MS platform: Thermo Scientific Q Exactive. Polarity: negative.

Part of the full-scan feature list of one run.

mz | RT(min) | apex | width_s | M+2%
376.066 | 12.30 | 1.4e5 | 9 | -
221.154 | 12.30 | 4.7e5 | 3 | -
92.062 | 12.31 | 4.7e5 | 4 | -
118.081 | 12.31 | 2.1e5 | 21 | -
123.091 | 12.31 | 1.9e5 | 16 | -
105.072 | 12.31 | 1.7e5 | 14 | -
248.195 | 12.31 | 1.6e5 | 14 | -
167.133 | 12.31 | 1.5e5 | 7 | -
149.112 | 12.31 | 1.2e5 | 21 | -
184.152 | 12.31 | 1.2e5 | 30 | -
89.024 | 12.31 | 7.0e5 | 7 | -
245.220 | 12.31 | 4.7e5 | 15 | -
74.044 | 12.31 | 2.8e5 | 6 | -
77.015 | 12.31 | 1.8e5 | 26 | -
104.034 | 12.32 | 6.3e5 | 40 | -
74.003 | 12.32 | 2.6e5 | 4 | -
183.060 | 12.32 | 2.9e5 | 32 | -
186.080 | 12.32 | 2.5e5 | 23 | -
74.043 | 12.32 | 2.3e5 | 5 | -
182.066 | 12.33 | 6.4e5 | 38 | -
87.027 | 12.33 | 3.8e5 | 3 | -
92.005 | 12.33 | 3.8e5 | 3 | -
287.090 | 12.33 | 1.1e5 | 24 | -
74.999 | 12.33 | 7.9e5 | 4 | -
134.047 | 12.33 | 3.5e5 | 8 | -
98.007 | 12.33 | 2.5e5 | 30 | -
180.060 | 12.33 | 1.2e5 | 30 | -
122.045 | 12.34 | 6.6e5 | 6 | -
118.083 | 12.35 | 1.7e5 | 23 | -
94.980 | 12.35 | 6.1e5 | 9 | -
74.003 | 12.35 | 2.6e5 | 5 | -
135.030 | 12.36 | 4.3e5 | 13 | -
76.039 | 12.36 | 2.9e5 | 5 | -
171.102 | 12.36 | 1.7e5 | 2 | -
191.019 | 12.36 | 2.5e5 | 59 | -
156.027 | 12.37 | 1.2e5 | 10 | -
73.029 | 12.37 | 4.2e5 | 3 | -
244.971 | 12.37 | 2.6e5 | 7 | -
221.158 | 12.38 | 6.7e5 | 10 | -
92.063 | 12.38 | 4.2e5 | 6 | -
362.102 | 12.38 | 3.2e5 | 10 | -
223.157 | 12.38 | 2.2e5 | 10 | -
105.072 | 12.38 | 1.5e5 | 10 | -
222.941 | 12.39 | 1.5e5 | 5 | -
245.222 | 12.40 | 2.8e5 | 4 | -
414.164 | 12.40 | 2.0e5 | 18 | -
565.228 | 12.40 | 1.9e5 | 45 | -
74.999 | 12.40 | 6.1e5 | 1 | -
125.018 | 12.40 | 4.8e5 | 17 | -
225.026 | 12.40 | 1.3e5 | 7 | -
197.040 | 12.40 | 1.2e5 | 32 | -
223.055 | 12.41 | 6.8e5 | 3 | -
134.047 | 12.42 | 3.2e5 | 4 | -
196.054 | 12.42 | 1.5e5 | 17 | -
184.993 | 12.43 | 7.7e5 | 3 | -
100.030 | 12.43 | 6.4e5 | 7 | -
156.030 | 12.43 | 2.5e5 | 7 | -
198.061 | 12.45 | 4.4e5 | 18 | -
152.986 | 12.45 | 4.0e5 | 9 | -
114.056 | 12.45 | 3.5e5 | 29 | -
223.154 | 12.45 | 1.6e5 | 3 | -
166.996 | 12.45 | 1.7e5 | 9 | -
77.015 | 12.45 | 1.6e5 | 16 | -
147.030 | 12.45 | 1.5e5 | 49 | -
105.989 | 12.46 | 5.3e5 | 22 | -
148.051 | 12.47 | 4.3e5 | 6 | -
112.040 | 12.47 | 2.4e5 | 9 | -
200.067 | 12.47 | 2.3e5 | 19 | -
122.045 | 12.48 | 4.4e5 | 7 | -
134.047 | 12.48 | 3.4e5 | 4 | -
393.133 | 12.49 | 3.0e5 | 7 | -
145.069 | 12.49 | 1.7e5 | 4 | -
307.093 | 12.49 | 1.7e5 | 6 | -
212.067 | 12.49 | 7.9e5 | 10 | -
116.972 | 12.49 | 2.2e5 | 40 | -
292.080 | 12.49 | 2.2e5 | 11 | -
398.151 | 12.49 | 1.9e5 | 7 | -
396.144 | 12.50 | 2.6e5 | 7 | -
227.086 | 12.50 | 1.9e5 | 55 | -
125.018 | 12.50 | 4.5e5 | 4 | -
395.140 | 12.50 | 1.3e5 | 11 | -
185.154 | 12.51 | 4.9e5 | 2 | -
221.155 | 12.51 | 2.7e5 | 3 | -
220.028 | 12.51 | 1.2e5 | 9 | -
92.063 | 12.52 | 1.7e5 | 3 | -
125.018 | 12.54 | 4.6e5 | 11 | -
353.079 | 12.55 | 1.4e5 | 11 | -
92.928 | 12.56 | 1.1e5 | 23 | -
331.097 | 12.56 | 1.7e5 | 12 | -
147.021 | 12.58 | 2.5e5 | 13 | -
148.024 | 12.58 | 1.2e5 | 10 | -
99.009 | 12.60 | 2.0e5 | 16 | -
253.086 | 12.60 | 4.5e5 | 10 | 7
304.060 | 12.61 | 3.2e5 | 18 | -
166.996 | 12.61 | 2.2e5 | 13 | -
370.108 | 12.63 | 2.7e5 | 10 | -
229.991 | 12.63 | 2.2e5 | 11 | -
94.030 | 12.65 | 5.4e5 | 13 | -
185.155 | 12.66 | 1.9e5 | 8 | -
144.957 | 12.67 | 2.1e5 | 8 | -
102.056 | 12.67 | 4.5e5 | 25 | -
269.002 | 12.67 | 2.4e5 | 8 | -
166.014 | 12.67 | 2.0e5 | 10 | -
184.994 | 12.67 | 1.6e5 | 8 | -
145.069 | 12.68 | 2.0e5 | 6 | -
97.049 | 12.68 | 1.4e5 | 11 | -
182.009 | 12.68 | 5.8e5 | 12 | -
259.129 | 12.68 | 4.6e5 | 16 | -
144.959 | 12.69 | 1.7e5 | 2 | -
184.997 | 12.69 | 1.4e5 | 2 | -
303.001 | 12.74 | 1.4e5 | 11 | -
330.020 | 12.75 | 2.7e5 | 10 | -
491.093 | 12.75 | 1.7e5 | 5 | -
261.067 | 12.75 | 1.5e5 | 21 | -
513.075 | 12.75 | 1.3e5 | 6 | -
327.046 | 12.77 | 1.8e5 | 8 | -
185.154 | 12.78 | 1.2e5 | 2 | -
94.980 | 12.82 | 7.9e5 | 90 | -
320.073 | 12.82 | 1.7e5 | 9 | -
161.045 | 12.85 | 4.3e5 | 10 | -
254.015 | 12.85 | 1.7e5 | 29 | -
173.081 | 12.85 | 1.4e5 | 8 | -
208.934 | 12.86 | 1.2e5 | 24 | -
290.088 | 12.88 | 1.9e5 | 8 | -
235.953 | 12.89 | 3.9e5 | 23 | -
119.947 | 12.90 | 1.7e5 | 34 | -
348.087 | 12.91 | 9.0e5 | 8 | 2
356.171 | 12.93 | 1.1e5 | 30 | -
134.894 | 12.94 | 5.9e5 | 59 | -
136.891 | 12.94 | 1.8e5 | 57 | -
250.981 | 12.94 | 1.2e5 | 21 | -
309.039 | 12.96 | 1.9e5 | 9 | -
118.014 | 12.96 | 1.7e5 | 7 | -
376.066 | 12.96 | 1.1e5 | 8 | -
362.102 | 12.98 | 2.2e5 | 6 | -
99.006 | 12.99 | 2.3e5 | 60 | -
243.092 | 12.99 | 1.1e5 | 9 | -
224.023 | 13.07 | 5.6e5 | 9 | -
278.000 | 13.07 | 4.0e5 | 24 | -
320.047 | 13.07 | 2.0e5 | 23 | -
253.086 | 13.10 | 4.3e5 | 9 | -
152.986 | 13.10 | 2.7e5 | 9 | -
220.028 | 13.10 | 1.5e5 | 9 | -
112.985 | 13.10 | 1.3e5 | 70 | -
254.981 | 13.10 | 1.2e5 | 9 | -
141.070 | 13.10 | 1.1e5 | 17 | -
83.025 | 13.13 | 7.7e5 | 67 | -
105.989 | 13.16 | 8.4e5 | 64 | -
332.992 | 13.16 | 4.9e5 | 7 | -
229.991 | 13.16 | 4.2e5 | 12 | -
273.052 | 13.16 | 2.5e5 | 8 | -
292.080 | 13.16 | 2.5e5 | 9 | -
166.996 | 13.16 | 2.4e5 | 8 | -
151.018 | 13.16 | 1.7e5 | 16 | -
227.936 | 13.16 | 1.7e5 | 8 | -
313.017 | 13.16 | 1.4e5 | 5 | -
207.080 | 13.16 | 1.1e5 | 8 | -
99.009 | 13.19 | 3.4e5 | 16 | -
202.072 | 13.19 | 3.3e5 | 10 | -
269.002 | 13.19 | 2.5e5 | 9 | -
148.024 | 13.19 | 2.2e5 | 8 | -
78.035 | 13.19 | 1.6e5 | 8 | -
306.028 | 13.19 | 1.1e5 | 7 | -
159.066 | 13.22 | 1.8e5 | 11 | -
122.024 | 13.22 | 1.6e5 | 9 | -
145.071 | 13.23 | 3.3e5 | 7 | -
277.049 | 13.23 | 2.3e5 | 11 | -
324.050 | 13.23 | 1.2e5 | 9 | -
187.061 | 13.23 | 1.1e5 | 15 | -
170.046 | 13.25 | 3.2e5 | 8 | -
273.034 | 13.25 | 1.1e5 | 7 | -
118.092 | 13.27 | 4.3e5 | 11 | -
245.114 | 13.27 | 2.3e5 | 15 | -
249.052 | 13.27 | 2.0e5 | 8 | -
176.009 | 13.27 | 1.7e5 | 14 | -
91.050 | 13.27 | 1.6e5 | 18 | -
153.981 | 13.27 | 1.4e5 | 9 | -
286.048 | 13.27 | 1.3e5 | 12 | -
165.040 | 13.29 | 2.4e5 | 18 | -
292.016 | 13.29 | 1.3e5 | 11 | -
398.123 | 13.29 | 1.3e5 | 13 | -
234.061 | 13.29 | 1.2e5 | 6 | -
99.045 | 13.29 | 1.1e5 | 13 | -
259.091 | 13.31 | 8.2e5 | 11 | -
200.067 | 13.31 | 7.8e5 | 20 | -
212.092 | 13.31 | 6.2e5 | 9 | -
203.028 | 13.31 | 5.0e5 | 12 | -
304.134 | 13.31 | 3.7e5 | 11 | -
237.109 | 13.31 | 1.9e5 | 10 | -
301.129 | 13.31 | 1.4e5 | 14 | -
260.062 | 13.31 | 1.4e5 | 18 | -
374.093 | 13.31 | 1.3e5 | 11 | -
191.056 | 13.31 | 1.2e5 | 23 | -
140.963 | 13.31 | 1.1e5 | 32 | -
119.976 | 13.33 | 4.8e5 | 24 | -
191.019 | 13.33 | 2.5e5 | 35 | -
119.048 | 13.33 | 2.3e5 | 18 | -
122.975 | 13.33 | 1.5e5 | 26 | -
231.087 | 13.33 | 1.4e5 | 10 | -
207.073 | 13.33 | 1.2e5 | 16 | -
